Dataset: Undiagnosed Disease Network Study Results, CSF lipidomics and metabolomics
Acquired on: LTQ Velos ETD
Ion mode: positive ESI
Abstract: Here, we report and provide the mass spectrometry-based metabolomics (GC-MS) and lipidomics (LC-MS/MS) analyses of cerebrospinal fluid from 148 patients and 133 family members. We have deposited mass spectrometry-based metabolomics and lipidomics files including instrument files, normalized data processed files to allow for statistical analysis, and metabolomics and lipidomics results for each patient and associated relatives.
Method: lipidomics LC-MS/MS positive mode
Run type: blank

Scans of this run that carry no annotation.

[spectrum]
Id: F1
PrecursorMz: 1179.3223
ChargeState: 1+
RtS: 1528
mass	I(rel)
1095.2347	469
1109.5276	492
1120.7844	671
1131.8705	680
1135.9934	681
1141.5725	835
1144.8051	892
1152.0377	942
1162.2736	1000
1162.9984	952

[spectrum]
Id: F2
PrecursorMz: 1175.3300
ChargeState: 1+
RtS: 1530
mass	I(rel)
669.3255	457
865.7106	420
1043.8873	425
1058.4669	472
1116.3059	465
1146.7952	875
1156.9459	935
1157.9532	1000
1159.1813	659
1165.8951	420

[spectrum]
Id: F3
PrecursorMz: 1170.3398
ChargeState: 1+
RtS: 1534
mass	I(rel)
1110.6843	306
1111.7012	162
1113.4342	167
1114.5326	304
1118.4664	207
1133.4681	142
1152.8074	1000
1153.6025	181
1158.6198	191
1164.6766	162

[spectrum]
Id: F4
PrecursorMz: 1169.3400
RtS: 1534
mass	I(rel)
985.9666	120
1033.5308	147
1036.7780	220
1038.9664	120
1115.7114	123
1122.3383	141
1126.2148	135
1130.4189	190
1150.9935	383
1151.9283	1000

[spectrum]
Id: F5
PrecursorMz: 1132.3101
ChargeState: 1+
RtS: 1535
mass	I(rel)
281.0525	499
341.1218	716
355.1159	866
356.1058	740
357.0872	631
358.0288	439
429.0365	857
430.0458	666
431.0574	1000
505.1393	438

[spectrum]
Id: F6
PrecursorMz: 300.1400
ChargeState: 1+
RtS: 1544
mass	I(rel)
118.1529	147
138.0305	180
139.1187	253
168.0525	363
171.2198	119
184.1813	109
223.1661	150
282.2686	373
283.2880	1000

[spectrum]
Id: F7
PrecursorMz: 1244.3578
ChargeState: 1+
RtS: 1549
mass	I(rel)
1112.9420	484
1132.9641	433
1185.4398	1000
1187.0487	770
1200.7327	567
1213.9727	773
1220.4905	396
1225.8699	849
1226.9015	318

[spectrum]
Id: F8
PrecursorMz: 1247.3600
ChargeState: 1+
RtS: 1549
mass	I(rel)
1025.0560	929
1063.6825	432
1111.8511	449
1157.7787	897
1190.1042	392
1213.9333	394
1223.9211	1000
1229.0570	418
1230.2786	743
1238.4430	581

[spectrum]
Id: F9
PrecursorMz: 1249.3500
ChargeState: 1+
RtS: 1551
mass	I(rel)
675.3967	211
1160.8369	555
1192.7986	238
1206.0546	349
1206.9462	185
1212.8937	576
1215.7517	288
1231.0972	1000
1231.8121	518
1236.8160	323

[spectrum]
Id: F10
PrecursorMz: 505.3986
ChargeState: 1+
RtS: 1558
mass	I(rel)
253.0051	764
281.0265	295
282.0823	199
283.1218	265
416.9461	330
445.3201	322
447.2657	212
487.3551	638
488.3495	362
497.0621	1000

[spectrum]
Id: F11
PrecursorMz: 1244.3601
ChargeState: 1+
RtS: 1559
mass	I(rel)
906.8089	99
1185.0952	78
1186.4276	113
1201.4597	90
1209.0637	107
1209.9443	128
1214.8527	105
1217.1622	119
1226.9387	1000
1227.9862	852

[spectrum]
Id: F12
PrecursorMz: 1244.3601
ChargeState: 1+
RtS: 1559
mass	I(rel)
123.9229	162
284.7707	167
324.4016	165
456.3359	161
613.5887	166
625.5568	186
1002.9550	165
1032.3741	178
1225.9308	1000
1226.9426	789

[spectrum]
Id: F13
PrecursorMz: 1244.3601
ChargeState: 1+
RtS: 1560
mass	I(rel)
720.5155	36
1111.8557	57
1112.7731	73
1184.1511	31
1206.2744	76
1208.3782	50
1209.0093	63
1213.8557	58
1225.9883	1000
1226.9731	864

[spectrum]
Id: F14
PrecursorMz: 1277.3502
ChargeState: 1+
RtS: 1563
mass	I(rel)
147.0655	404
149.0447	660
207.0323	344
221.0840	935
225.0423	472
266.9985	328
281.0509	1000
299.0608	414
341.0172	676
355.0699	576

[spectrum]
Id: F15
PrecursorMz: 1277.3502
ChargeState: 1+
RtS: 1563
mass	I(rel)
147.0654	321
149.0446	581
207.0320	352
221.0840	915
225.0427	518
266.9988	334
281.0507	1000
299.0611	393
341.0171	753
355.0695	620

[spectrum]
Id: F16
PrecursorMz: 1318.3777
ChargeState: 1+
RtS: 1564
mass	I(rel)
495.2710	441
1259.8956	590
1261.8342	371
1268.1643	541
1273.8591	452
1277.1814	405
1300.9557	1000
1301.7391	382
1310.3057	326
1312.1936	566

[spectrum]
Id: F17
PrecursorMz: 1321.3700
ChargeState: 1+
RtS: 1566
mass	I(rel)
1216.4369	413
1224.0234	327
1261.1549	299
1266.8405	303
1271.0958	877
1283.6045	485
1285.8021	344
1302.9209	1000
1304.0052	555
1304.7772	358

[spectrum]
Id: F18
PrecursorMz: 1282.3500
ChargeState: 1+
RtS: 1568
mass	I(rel)
354.9916	608
355.9957	650
357.0270	1000
358.0437	572
430.0449	423
431.0471	784
432.0535	530
433.1443	337
505.1049	519
1265.1566	381

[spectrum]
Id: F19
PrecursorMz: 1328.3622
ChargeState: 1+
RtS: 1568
mass	I(rel)
850.1062	557
1187.0499	358
1268.9822	782
1277.9512	512
1280.3347	477
1293.2815	366
1311.1360	1000
1311.8988	560
1313.0498	399
1320.3799	367

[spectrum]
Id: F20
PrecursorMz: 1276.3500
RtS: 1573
mass	I(rel)
267.0648	94
280.9722	447
324.9601	116
340.9276	343
355.0057	929
415.0393	99
429.0063	1000
503.0549	570
1241.0447	88
1259.2645	137

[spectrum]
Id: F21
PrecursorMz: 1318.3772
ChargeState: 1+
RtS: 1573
mass	I(rel)
1235.5233	411
1260.0001	604
1271.0927	1000
1274.7277	606
1278.4729	422
1280.9658	782
1282.2601	530
1284.1400	548
1292.9567	671
1303.1478	582

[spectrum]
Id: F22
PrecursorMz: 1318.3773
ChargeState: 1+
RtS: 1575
mass	I(rel)
1204.0668	226
1257.9308	326
1259.5037	235
1269.0470	499
1276.9568	273
1277.8053	347
1296.1552	260
1300.9072	1000
1301.8353	948
1304.4546	240

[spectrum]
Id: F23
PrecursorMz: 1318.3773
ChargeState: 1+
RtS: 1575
mass	I(rel)
845.8316	187
1229.1074	184
1258.9135	263
1259.6113	377
1268.8960	255
1278.3411	229
1282.9639	216
1300.2563	1000
1301.2751	182
1301.9938	216

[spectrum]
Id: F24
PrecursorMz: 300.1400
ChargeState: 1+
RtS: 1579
mass	I(rel)
68.9784	112
153.1484	101
199.0105	67
200.0813	301
225.1111	99
240.1450	90
245.0182	145
282.2340	1000
283.1524	594
285.0084	162

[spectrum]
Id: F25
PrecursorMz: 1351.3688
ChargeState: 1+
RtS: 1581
mass	I(rel)
147.0653	418
149.0446	675
207.0320	416
221.0840	1000
225.0424	576
266.9988	350
281.0508	999
299.0611	406
341.0172	682
355.0695	596

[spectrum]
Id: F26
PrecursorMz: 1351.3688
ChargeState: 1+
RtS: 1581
mass	I(rel)
149.0446	656
207.0322	387
221.0840	1000
225.0427	548
266.9987	407
281.0508	979
299.0615	448
341.0171	780
355.0692	604
359.0284	354

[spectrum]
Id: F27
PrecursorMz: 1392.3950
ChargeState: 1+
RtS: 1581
mass	I(rel)
536.7498	405
1114.5745	356
1265.8752	378
1326.7819	656
1340.8690	600
1344.9529	596
1356.0221	420
1375.0255	1000
1376.1232	439
1386.7603	388

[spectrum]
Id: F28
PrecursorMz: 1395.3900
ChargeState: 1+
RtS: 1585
mass	I(rel)
536.2966	385
949.5314	341
953.3430	338
955.8463	440
1223.0348	309
1333.0306	301
1334.9003	1000
1341.3771	336
1343.6483	380
1377.8827	965

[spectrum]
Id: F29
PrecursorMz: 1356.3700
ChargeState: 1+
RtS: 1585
mass	I(rel)
355.0779	812
356.0311	569
357.0067	840
429.0229	658
430.0573	641
431.0575	1000
432.0560	547
433.0280	412
505.0534	424
506.1146	379

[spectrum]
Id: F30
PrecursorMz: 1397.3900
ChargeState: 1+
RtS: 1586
mass	I(rel)
817.5466	178
1109.8640	161
1144.2679	161
1145.1790	1000
1356.0724	357
1362.0624	393
1363.1403	269
1376.9397	185
1379.1226	165
1380.0305	287
